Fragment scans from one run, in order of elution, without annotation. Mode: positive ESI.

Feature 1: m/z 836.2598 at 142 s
> 166.050:100
> 167.053:7
> 181.037:4
> 194.045:34
> 195.050:5
> 196.060:24
> 224.055:66
> 225.059:9
> 226.071:23
> 242.066:12

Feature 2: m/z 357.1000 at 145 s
> 85.029:3
> 166.050:100
> 167.053:10
> 178.052:3
> 195.053:23
> 196.059:3

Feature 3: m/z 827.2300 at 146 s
> 113.021:18
> 157.047:19
> 169.047:29
> 185.042:32
> 231.047:30
> 246.037:32
> 379.087:38
> 409.098:100
> 410.103:30
> 440.116:27

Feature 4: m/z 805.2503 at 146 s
> 153.055:5
> 166.050:100
> 167.053:9
> 181.037:10
> 194.045:27
> 196.060:64
> 197.064:7
> 224.055:17
> 225.062:6
> 226.071:10

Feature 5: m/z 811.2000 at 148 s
> 113.023:9
> 166.050:12
> 169.047:21
> 185.042:32
> 213.037:12
> 231.048:35
> 379.087:100
> 380.091:22
> 395.062:17
> 410.106:15

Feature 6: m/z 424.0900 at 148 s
> 169.047:18
> 185.042:11
> 203.055:4
> 213.037:100
> 214.041:10
> 231.048:23
> 259.043:30
> 263.130:13
> 395.061:31
> 407.081:7

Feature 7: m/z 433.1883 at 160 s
> 123.044:5
> 155.070:29
> 166.050:100
> 167.053:10
> 173.083:5
> 194.045:20
> 195.051:5
> 196.061:8
> 217.107:4
> 226.071:4

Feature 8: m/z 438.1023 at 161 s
> 96.019:11
> 141.055:16
> 155.070:23
> 169.047:100
> 170.053:8
> 185.042:8
> 197.042:9
> 213.037:13
> 407.082:42
> 408.086:13

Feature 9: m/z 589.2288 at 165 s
> 85.029:100
> 107.050:79
> 108.054:9
> 127.041:9
> 129.055:19
> 131.051:28
> 145.065:29
> 169.067:13
> 251.107:12
> 263.107:37

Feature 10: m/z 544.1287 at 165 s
> 85.029:6
> 95.050:6
> 97.029:7
> 123.045:5
> 127.041:10
> 149.049:5
> 166.050:100
> 167.054:10
> 194.045:15
> 208.060:11

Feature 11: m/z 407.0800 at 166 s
> 89.061:9
> 141.093:10
> 166.050:11
> 169.048:78
> 170.054:9
> 181.122:12
> 185.043:11
> 200.014:24
> 215.037:100
> 245.116:13

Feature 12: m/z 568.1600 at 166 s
> 127.039:4
> 138.055:12
> 155.070:4
> 166.050:33
> 167.053:6
> 181.050:100
> 182.053:13
> 194.045:9
> 199.061:7
> 325.092:8

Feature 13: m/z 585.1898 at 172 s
> 81.034:2
> 127.041:2
> 140.049:2
> 155.072:4
> 166.050:5
> 181.049:100
> 182.053:12
> 199.060:10
> 325.092:6
> 343.102:4

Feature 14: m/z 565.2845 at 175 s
> 163.039:6
> 166.050:7
> 177.057:12
> 331.209:36
> 332.214:7
> 403.230:50
> 404.233:13
> 493.262:22
> 494.264:7
> 565.283:100

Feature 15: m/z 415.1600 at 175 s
> 95.050:4
> 127.039:4
> 149.047:7
> 165.042:5
> 166.050:81
> 167.056:6
> 194.045:10
> 208.064:10
> 239.125:12
> 415.157:100

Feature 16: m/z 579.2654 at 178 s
> 110.060:10
> 127.041:7
> 138.055:34
> 166.050:100
> 177.057:26
> 194.045:10
> 345.189:17
> 417.209:25
> 507.249:8
> 579.262:46

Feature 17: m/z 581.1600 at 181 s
> 85.029:2
> 95.051:3
> 110.060:8
> 122.060:5
> 123.046:4
> 127.041:3
> 138.055:32
> 166.050:100
> 167.053:11
> 194.045:10

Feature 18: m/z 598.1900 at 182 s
> 89.061:4
> 110.060:7
> 122.062:3
> 127.041:6
> 138.055:25
> 139.060:3
> 166.050:100
> 167.054:9
> 194.045:13
> 195.052:3

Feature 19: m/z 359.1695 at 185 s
> 102.093:12
> 115.076:3
> 123.118:7
> 133.066:5
> 178.052:5
> 215.125:14
> 287.146:78
> 288.150:14
> 301.118:10
> 359.168:100

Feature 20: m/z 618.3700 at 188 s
> 85.030:6
> 103.077:11
> 109.030:6
> 117.091:38
> 127.041:12
> 131.070:100
> 132.075:6
> 175.133:15
> 189.114:3
> 439.299:9

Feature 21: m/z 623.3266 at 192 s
> 85.030:7
> 127.039:10
> 145.050:7
> 319.232:7
> 389.251:31
> 461.272:36
> 462.273:8
> 551.303:35
> 552.307:11
> 623.325:100

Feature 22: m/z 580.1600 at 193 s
> 145.030:21
> 147.046:6
> 175.041:17
> 177.055:100
> 178.059:11
> 194.045:10
> 207.065:43
> 224.059:6
> 321.102:6
> 332.279:10

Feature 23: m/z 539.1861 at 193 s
> 81.071:17
> 85.030:5
> 95.087:4
> 109.030:5
> 127.041:11
> 151.039:12
> 152.071:100
> 153.057:8
> 153.076:9
> 170.084:7

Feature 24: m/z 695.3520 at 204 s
> 131.071:5
> 389.258:28
> 446.990:3
> 461.274:25
> 503.295:5
> 533.293:23
> 534.310:4
> 623.325:28
> 624.335:11
> 695.346:100

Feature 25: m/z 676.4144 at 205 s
> 85.030:5
> 103.076:12
> 117.091:12
> 127.041:4
> 131.070:100
> 132.075:8
> 145.051:3
> 175.133:5
> 189.112:5
> 247.159:3

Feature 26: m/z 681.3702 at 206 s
> 355.127:1
> 447.292:23
> 448.304:7
> 449.304:2
> 519.314:20
> 520.328:6
> 609.345:35
> 610.350:10
> 611.365:2
> 681.367:100

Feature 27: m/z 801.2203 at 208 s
> 78.090:5
> 96.032:6
> 177.057:8
> 179.141:7
> 184.076:13
> 259.138:7
> 343.084:15
> 348.200:7
> 778.338:8
> 801.217:100

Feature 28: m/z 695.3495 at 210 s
> 131.072:5
> 194.047:5
> 389.251:35
> 461.271:43
> 533.294:72
> 534.306:21
> 623.337:21
> 624.331:6
> 635.335:5
> 695.347:100

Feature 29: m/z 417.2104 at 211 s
> 87.045:2
> 202.110:2
> 273.167:35
> 274.171:5
> 345.148:4
> 345.188:74
> 346.192:18
> 417.209:100

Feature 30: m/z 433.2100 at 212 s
> 83.050:9
> 111.046:15
> 155.070:100
> 156.074:10
> 166.052:10
> 173.083:19
> 217.110:16
> 273.150:7
> 389.189:9
> 433.209:35

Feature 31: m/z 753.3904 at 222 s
> 447.292:33
> 448.306:12
> 519.314:33
> 520.327:11
> 561.331:3
> 591.336:72
> 592.338:29
> 681.367:20
> 682.387:9
> 753.388:100

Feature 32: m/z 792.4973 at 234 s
> 103.076:14
> 117.092:14
> 131.070:100
> 132.074:4
> 175.134:2
> 189.114:6

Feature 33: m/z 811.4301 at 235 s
> 184.076:16
> 505.333:44
> 506.347:7
> 577.355:27
> 578.368:8
> 649.378:59
> 650.393:17
> 739.422:21
> 740.422:7
> 811.427:100

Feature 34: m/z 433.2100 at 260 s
> 83.051:8
> 111.044:15
> 155.070:100
> 156.073:9
> 173.083:23
> 217.107:15
> 227.128:9
> 389.180:9
> 399.245:7
> 433.207:40

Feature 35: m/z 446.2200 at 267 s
> 111.044:4
> 119.086:32
> 120.089:4
> 129.055:5
> 133.065:100
> 134.068:7
> 135.081:5
> 147.065:12
> 149.060:3
> 279.123:4

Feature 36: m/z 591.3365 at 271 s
> 80.909:2
> 91.979:2
> 97.097:2
> 147.046:2
> 447.292:51
> 448.297:17
> 519.313:54
> 520.319:15
> 531.144:2
> 591.335:100

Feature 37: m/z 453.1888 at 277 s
> 319.121:2
> 453.188:100

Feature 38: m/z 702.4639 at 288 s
> 81.071:7
> 95.087:4
> 103.077:11
> 117.093:11
> 131.070:100
> 132.075:3
> 161.061:6
> 184.075:5
> 447.354:4
> 575.516:11

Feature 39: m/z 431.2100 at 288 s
> 83.050:4
> 111.046:6
> 119.086:5
> 129.055:4
> 133.065:100
> 134.068:13
> 151.076:4
> 155.070:29
> 173.081:6
> 217.111:4

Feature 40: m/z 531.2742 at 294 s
> 91.055:3
> 119.086:100
> 120.089:11
> 133.065:13

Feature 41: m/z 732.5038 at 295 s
> 264.268:3
> 270.279:3
> 282.279:18
> 283.283:4
> 300.289:22
> 301.293:5
> 318.300:100
> 319.303:22
> 437.193:2

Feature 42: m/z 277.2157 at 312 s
> 79.055:62
> 81.071:88
> 93.070:80
> 95.086:90
> 107.086:100
> 149.023:76
> 161.132:65
> 172.097:66
> 241.195:65
> 259.206:71

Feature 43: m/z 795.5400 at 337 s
> 86.097:16
> 125.000:6
> 146.982:6
> 184.073:100
> 185.077:5
> 795.543:17

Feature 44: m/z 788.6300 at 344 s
> 86.097:11
> 89.060:3
> 125.000:6
> 184.073:100
> 185.077:12
> 186.078:4

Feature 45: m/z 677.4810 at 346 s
> 86.097:3
> 125.000:2
> 184.073:30
> 185.079:1
> 677.481:100

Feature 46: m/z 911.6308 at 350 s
> 86.097:8
> 125.001:4
> 184.073:100
> 185.077:5
> 782.575:6
> 911.628:74

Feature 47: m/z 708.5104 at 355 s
> 383.140:28
> 439.203:56
> 495.266:100
> 496.269:43
> 551.328:49
> 552.332:24
> 607.391:48
> 608.394:26
> 663.453:37
> 664.457:24

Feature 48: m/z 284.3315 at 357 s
> 284.268:4
> 284.300:30
> 284.336:100

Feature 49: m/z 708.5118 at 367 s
> 134.982:26
> 383.141:32
> 439.203:57
> 495.266:100
> 496.269:45
> 551.328:51
> 607.391:47
> 608.394:29
> 663.453:39
> 664.457:27

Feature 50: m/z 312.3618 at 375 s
> 312.304:3
> 312.329:18
> 312.362:100

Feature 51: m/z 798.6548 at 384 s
> 94.067:5
> 95.087:6
> 184.073:37
> 250.253:7
> 262.253:100
> 263.257:20
> 280.264:7
> 600.571:16
> 601.574:8
> 618.582:8

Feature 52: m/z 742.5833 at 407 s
> 94.066:5
> 121.101:5
> 184.073:38
> 250.253:8
> 262.253:100
> 263.256:22
> 280.263:8
> 544.509:16
> 545.512:8
> 562.519:8

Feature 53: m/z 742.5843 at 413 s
> 95.086:5
> 121.101:5
> 184.073:45
> 250.253:7
> 262.253:100
> 263.256:21
> 280.263:8
> 544.509:16
> 545.512:8
> 562.519:9

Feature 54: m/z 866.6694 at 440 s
> 184.074:2
> 500.321:3
> 686.623:1
> 866.669:100

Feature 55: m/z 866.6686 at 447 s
> 158.848:1
> 184.073:5
> 207.995:1
> 319.685:1
> 465.347:1
> 500.328:3
> 544.644:1
> 836.689:1
> 866.669:100

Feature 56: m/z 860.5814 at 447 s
> 184.076:5
> 482.313:2
> 792.596:100
> 793.598:60
> 794.600:13

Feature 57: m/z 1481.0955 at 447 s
> 184.073:27
> 250.253:7
> 262.253:100
> 263.256:18
> 280.263:8
> 572.541:22
> 573.541:8
> 590.551:18
> 752.603:11
> 793.599:9

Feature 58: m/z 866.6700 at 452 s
> 81.071:1
> 86.097:1
> 110.072:1
> 125.001:1
> 184.076:10
> 426.026:1
> 500.327:3
> 512.692:1
> 866.669:100

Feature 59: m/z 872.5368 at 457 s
> 81.071:12
> 86.097:51
> 146.982:100
> 184.076:17
> 621.487:41
> 622.489:25
> 745.477:30
> 746.497:14
> 804.551:54
> 805.558:33

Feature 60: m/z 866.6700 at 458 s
> 86.098:2
> 110.073:1
> 173.824:1
> 184.073:13
> 345.887:1
> 382.051:1
> 500.327:2
> 717.640:1
> 761.367:1
> 866.668:100

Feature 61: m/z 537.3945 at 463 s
> 537.317:4
> 537.395:100

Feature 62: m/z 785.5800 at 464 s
> 86.097:11
> 125.000:6
> 184.073:100
> 185.077:12
> 186.078:5

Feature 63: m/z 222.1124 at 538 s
> 113.965:15
> 119.050:26
> 155.975:100
> 156.983:32
> 159.971:16
> 174.996:21
> 177.956:62
> 178.123:43
> 200.972:82
> 222.116:66

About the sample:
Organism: Zea mays
MS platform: Q-Exactive
Study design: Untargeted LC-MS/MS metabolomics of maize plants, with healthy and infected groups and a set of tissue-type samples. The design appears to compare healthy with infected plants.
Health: infected
Method: Q-Exactive LC-MS/MS
Project: 3D-Maize I
